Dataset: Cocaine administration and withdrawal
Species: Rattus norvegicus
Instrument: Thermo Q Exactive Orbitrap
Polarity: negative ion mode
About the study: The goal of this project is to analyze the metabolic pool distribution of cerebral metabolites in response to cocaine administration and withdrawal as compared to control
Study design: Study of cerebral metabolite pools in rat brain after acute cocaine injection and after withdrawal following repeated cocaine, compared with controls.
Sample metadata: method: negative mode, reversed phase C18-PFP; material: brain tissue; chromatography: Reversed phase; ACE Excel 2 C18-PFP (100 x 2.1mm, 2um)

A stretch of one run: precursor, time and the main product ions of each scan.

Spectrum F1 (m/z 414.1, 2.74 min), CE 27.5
(338.2, 36)  (355.1, 100)  (396.2, 7)  (397.1, 4)

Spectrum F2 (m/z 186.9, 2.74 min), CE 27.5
(79.9, 33)  (80.9, 32)  (106.9, 61)  (108.0, 3)  (125.1, 4)  (130.0, 3)  (143.1, 3)  (169.0, 4)  (187.0, 100)

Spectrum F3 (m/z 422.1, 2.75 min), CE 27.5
(378.1, 9)  (405.1, 100)  (406.2, 8)

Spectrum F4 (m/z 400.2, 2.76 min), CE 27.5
(190.0, 19)  (192.0, 100)  (207.1, 41)  (383.1, 83)

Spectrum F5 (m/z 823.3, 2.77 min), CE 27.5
(400.1, 55)  (405.0, 19)  (422.1, 64)  (789.2, 34)  (806.2, 100)  (807.3, 5)

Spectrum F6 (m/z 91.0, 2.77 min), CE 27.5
(59.1, 7)  (71.0, 6)  (75.0, 1)  (88.9, 4)  (90.9, 100)

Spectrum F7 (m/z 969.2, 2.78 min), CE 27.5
(526.2, 16)  (586.2, 37)  (587.2, 8)  (661.3, 7)  (679.3, 8)  (774.2, 17)  (775.3, 5)  (816.9, 4)  (826.0, 18)  (857.6, 6)  (870.2, 5)  (945.0, 10)  (946.1, 9)  (951.3, 12)  (954.1, 100)  (954.9, 14)  (955.5, 8)

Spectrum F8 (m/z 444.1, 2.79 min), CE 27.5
(192.1, 6)  (231.0, 4)  (287.1, 6)  (304.0, 63)  (309.1, 4)  (349.2, 5)  (385.1, 4)  (400.2, 17)  (426.1, 100)  (427.0, 53)

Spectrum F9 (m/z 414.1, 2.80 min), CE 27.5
(337.1, 10)  (338.1, 47)  (341.1, 7)  (353.2, 4)  (355.0, 100)  (356.2, 6)  (369.3, 17)  (370.3, 7)  (396.1, 14)  (397.1, 18)

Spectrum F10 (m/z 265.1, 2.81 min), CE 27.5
(152.1, 5)  (160.0, 22)  (161.0, 7)  (172.1, 13)  (173.1, 6)  (178.0, 10)  (179.0, 12)  (189.1, 7)  (191.1, 17)  (192.1, 8)  (192.9, 100)  (193.9, 19)  (206.0, 14)  (221.0, 6)  (223.0, 60)  (224.1, 9)  (231.1, 13)  (232.2, 4)  (237.0, 54)  (249.9, 21)

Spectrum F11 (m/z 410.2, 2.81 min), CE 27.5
(128.0, 24)  (187.2, 4)  (219.1, 16)  (263.1, 51)  (281.1, 100)  (282.2, 11)  (331.4, 4)  (365.2, 7)  (366.2, 8)  (367.2, 7)  (391.6, 21)  (392.3, 89)  (393.3, 22)

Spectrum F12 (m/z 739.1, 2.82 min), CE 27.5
(637.0, 5)  (646.1, 13)  (665.7, 5)  (666.4, 4)  (699.1, 29)  (699.9, 6)  (707.9, 54)  (708.5, 65)  (710.4, 10)  (711.5, 6)  (717.1, 15)  (721.2, 100)  (722.1, 16)  (730.0, 60)

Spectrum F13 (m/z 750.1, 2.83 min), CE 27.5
(626.2, 6)  (635.0, 11)  (635.9, 7)  (657.1, 14)  (657.7, 8)  (666.4, 9)  (686.4, 5)  (688.2, 10)  (689.4, 4)  (710.2, 12)  (711.3, 9)  (719.1, 75)  (719.9, 19)  (728.0, 100)  (728.9, 24)  (731.3, 10)  (732.4, 16)  (740.9, 49)

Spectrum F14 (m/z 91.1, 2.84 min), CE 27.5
(58.9, 4)  (70.9, 8)  (89.0, 3)  (91.0, 100)

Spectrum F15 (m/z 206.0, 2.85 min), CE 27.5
(161.5, 23)  (162.1, 100)

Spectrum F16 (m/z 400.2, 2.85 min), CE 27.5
(190.0, 17)  (192.0, 79)  (207.0, 37)  (300.2, 7)  (383.0, 100)

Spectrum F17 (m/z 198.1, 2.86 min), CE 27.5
(180.9, 100)  (182.1, 6)

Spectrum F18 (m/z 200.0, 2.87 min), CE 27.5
(182.2, 30)  (183.0, 100)

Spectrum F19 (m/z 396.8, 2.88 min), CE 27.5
(198.1, 100)

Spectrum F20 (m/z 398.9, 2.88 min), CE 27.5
(197.9, 100)  (199.0, 63)  (200.0, 31)

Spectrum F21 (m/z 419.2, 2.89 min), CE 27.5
(180.9, 18)  (198.0, 100)  (199.0, 7)  (285.1, 6)  (376.1, 7)  (377.2, 7)  (401.2, 18)

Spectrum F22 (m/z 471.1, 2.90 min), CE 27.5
(398.2, 7)  (410.1, 5)  (436.3, 9)  (453.4, 77)  (454.1, 100)

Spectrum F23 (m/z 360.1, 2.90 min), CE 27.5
(198.1, 22)  (269.9, 100)  (300.0, 5)  (312.1, 51)  (342.1, 4)

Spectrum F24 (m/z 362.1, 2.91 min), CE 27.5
(198.0, 5)  (199.1, 8)  (200.0, 23)  (270.2, 18)  (271.1, 50)  (272.0, 100)  (302.1, 5)  (312.2, 4)  (313.1, 32)  (314.1, 52)  (344.1, 4)

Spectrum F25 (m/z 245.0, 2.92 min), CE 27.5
(201.1, 100)

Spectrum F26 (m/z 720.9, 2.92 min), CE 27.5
(269.9, 22)  (312.1, 10)  (360.0, 100)

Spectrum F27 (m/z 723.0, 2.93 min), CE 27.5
(270.0, 30)  (271.1, 9)  (312.1, 11)  (313.0, 5)  (360.1, 100)  (361.1, 43)  (362.1, 13)

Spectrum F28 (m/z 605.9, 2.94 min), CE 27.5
(198.1, 10)  (270.0, 19)  (312.0, 6)  (360.1, 100)

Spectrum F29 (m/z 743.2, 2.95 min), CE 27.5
(270.1, 6)  (292.1, 4)  (360.1, 7)  (491.1, 9)  (563.1, 18)  (581.1, 51)  (582.2, 10)  (653.1, 100)  (654.1, 12)

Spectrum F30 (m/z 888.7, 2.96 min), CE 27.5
(737.2, 55)  (737.9, 9)  (777.2, 17)  (786.1, 53)  (787.0, 11)  (870.7, 100)  (871.6, 26)  (879.3, 7)

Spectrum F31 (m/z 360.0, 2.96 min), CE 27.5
(198.0, 23)  (270.0, 100)  (299.9, 6)  (312.0, 37)  (324.1, 7)  (342.1, 8)

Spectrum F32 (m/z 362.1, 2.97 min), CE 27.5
(198.0, 6)  (199.0, 9)  (200.0, 23)  (270.1, 20)  (271.1, 65)  (272.1, 100)  (302.1, 6)  (313.1, 23)  (314.0, 45)  (325.0, 5)  (326.0, 9)  (343.1, 6)  (344.0, 9)

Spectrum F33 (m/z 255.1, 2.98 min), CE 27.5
(211.2, 5)  (212.1, 27)  (240.1, 100)  (241.1, 17)  (255.1, 8)

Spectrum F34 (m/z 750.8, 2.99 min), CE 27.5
(255.2, 31)  (375.2, 100)

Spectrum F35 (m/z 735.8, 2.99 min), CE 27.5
(270.1, 21)  (312.2, 13)  (360.2, 100)  (624.5, 25)  (625.4, 14)

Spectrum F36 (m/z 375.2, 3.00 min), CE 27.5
(241.1, 6)  (255.1, 100)

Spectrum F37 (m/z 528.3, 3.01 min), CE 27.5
(334.1, 30)  (335.2, 7)  (366.2, 100)  (367.3, 16)  (390.1, 6)  (438.3, 7)

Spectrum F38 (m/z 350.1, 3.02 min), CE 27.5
(306.1, 100)

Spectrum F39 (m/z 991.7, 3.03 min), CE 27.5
(482.3, 31)  (483.3, 9)  (828.1, 5)  (837.1, 5)  (885.5, 8)  (917.8, 4)  (960.1, 4)  (967.1, 22)  (967.9, 13)  (968.5, 6)  (973.3, 31)  (974.1, 22)  (976.3, 100)  (977.1, 33)  (982.0, 9)  (982.7, 5)

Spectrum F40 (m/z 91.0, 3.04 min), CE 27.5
(59.0, 6)  (70.9, 6)  (89.0, 3)  (90.9, 100)

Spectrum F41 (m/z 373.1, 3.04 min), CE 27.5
(241.0, 100)  (243.2, 8)  (255.0, 76)  (257.2, 10)  (283.1, 13)  (285.1, 12)  (328.1, 4)  (344.2, 4)  (354.5, 4)  (355.2, 6)  (356.1, 4)

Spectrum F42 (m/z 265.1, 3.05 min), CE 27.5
(193.9, 100)  (195.0, 10)  (205.9, 12)  (223.0, 4)

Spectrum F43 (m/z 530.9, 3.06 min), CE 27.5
(265.1, 100)

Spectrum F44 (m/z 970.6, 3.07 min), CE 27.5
(349.3, 9)  (737.2, 46)  (738.1, 9)  (746.2, 11)  (776.9, 5)  (777.6, 12)  (786.1, 63)  (787.1, 15)  (943.7, 5)  (951.8, 68)  (952.4, 100)  (953.2, 77)  (961.0, 15)

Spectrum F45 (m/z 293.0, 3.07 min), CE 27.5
(249.0, 100)  (250.1, 8)

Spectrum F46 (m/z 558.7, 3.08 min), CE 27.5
(249.1, 6)  (293.1, 100)  (428.3, 13)  (539.8, 8)  (541.2, 4)

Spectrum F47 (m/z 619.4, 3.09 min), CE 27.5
(208.0, 23)  (211.0, 20)  (226.2, 33)  (227.0, 6)  (335.2, 10)  (340.2, 17)  (357.2, 17)  (365.2, 7)  (397.2, 7)  (409.3, 23)  (415.4, 5)  (448.4, 28)  (449.3, 10)  (454.3, 16)  (470.2, 5)  (504.6, 9)  (505.4, 22)  (562.2, 6)  (575.4, 100)  (576.5, 54)  (601.1, 24)  (602.1, 10)

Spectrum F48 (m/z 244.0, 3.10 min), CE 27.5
(226.0, 13)  (226.9, 100)  (228.0, 4)

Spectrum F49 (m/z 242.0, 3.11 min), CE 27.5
(225.1, 100)

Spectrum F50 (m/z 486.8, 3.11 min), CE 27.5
(224.9, 5)  (242.0, 100)  (243.0, 43)  (243.9, 47)

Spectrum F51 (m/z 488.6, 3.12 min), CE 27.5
(226.0, 4)  (227.0, 4)  (228.1, 4)  (242.0, 94)  (243.1, 93)  (244.0, 100)  (245.0, 83)  (265.1, 11)

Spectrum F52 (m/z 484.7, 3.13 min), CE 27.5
(225.0, 5)  (241.9, 100)

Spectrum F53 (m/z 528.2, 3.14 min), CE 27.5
(300.1, 11)  (301.1, 4)  (334.1, 29)  (335.3, 5)  (366.2, 100)  (367.1, 15)  (508.9, 7)  (510.2, 5)

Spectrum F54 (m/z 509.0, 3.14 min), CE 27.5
(224.9, 16)  (226.9, 20)  (241.9, 100)  (243.0, 17)  (243.9, 97)  (245.1, 8)  (265.1, 9)

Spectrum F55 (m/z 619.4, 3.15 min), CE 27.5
(208.1, 16)  (211.0, 16)  (226.1, 21)  (365.4, 4)  (375.2, 4)  (409.4, 17)  (575.4, 100)  (576.5, 30)  (601.2, 5)

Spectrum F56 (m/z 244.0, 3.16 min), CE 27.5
(226.0, 12)  (226.9, 100)  (228.0, 9)

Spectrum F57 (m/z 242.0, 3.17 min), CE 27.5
(224.9, 100)  (225.9, 9)

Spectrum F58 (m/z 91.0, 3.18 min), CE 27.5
(58.9, 5)  (70.9, 8)  (89.0, 3)  (91.0, 100)

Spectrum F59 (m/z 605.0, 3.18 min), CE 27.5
(412.1, 14)  (414.2, 100)  (588.1, 6)

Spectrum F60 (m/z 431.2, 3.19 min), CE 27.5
(222.0, 5)  (243.2, 6)  (273.2, 5)  (275.3, 16)  (287.1, 4)  (290.1, 5)  (303.2, 5)  (305.3, 8)  (319.1, 89)  (320.0, 14)  (349.3, 60)  (350.1, 20)  (351.2, 100)  (352.3, 25)  (388.1, 4)  (412.2, 6)  (413.3, 13)  (414.2, 5)

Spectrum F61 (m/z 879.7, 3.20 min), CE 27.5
(699.1, 10)  (757.8, 5)  (763.1, 9)  (763.8, 11)  (769.7, 7)  (772.2, 100)  (773.1, 29)  (789.1, 21)  (790.2, 8)  (797.7, 25)  (798.8, 21)  (804.7, 5)  (806.7, 14)  (813.9, 8)  (821.2, 10)  (847.5, 7)  (852.6, 12)  (857.4, 9)  (861.4, 26)  (862.2, 41)  (863.0, 13)  (870.7, 52)

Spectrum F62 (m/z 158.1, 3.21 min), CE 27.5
(97.1, 1)  (112.0, 3)  (113.0, 3)  (127.1, 1)  (129.0, 1)  (139.0, 3)  (140.0, 1)  (140.9, 1)  (158.1, 100)

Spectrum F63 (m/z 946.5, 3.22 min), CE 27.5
(482.3, 24)  (483.3, 5)  (898.6, 5)  (916.5, 100)  (917.5, 48)  (928.3, 27)  (929.6, 15)
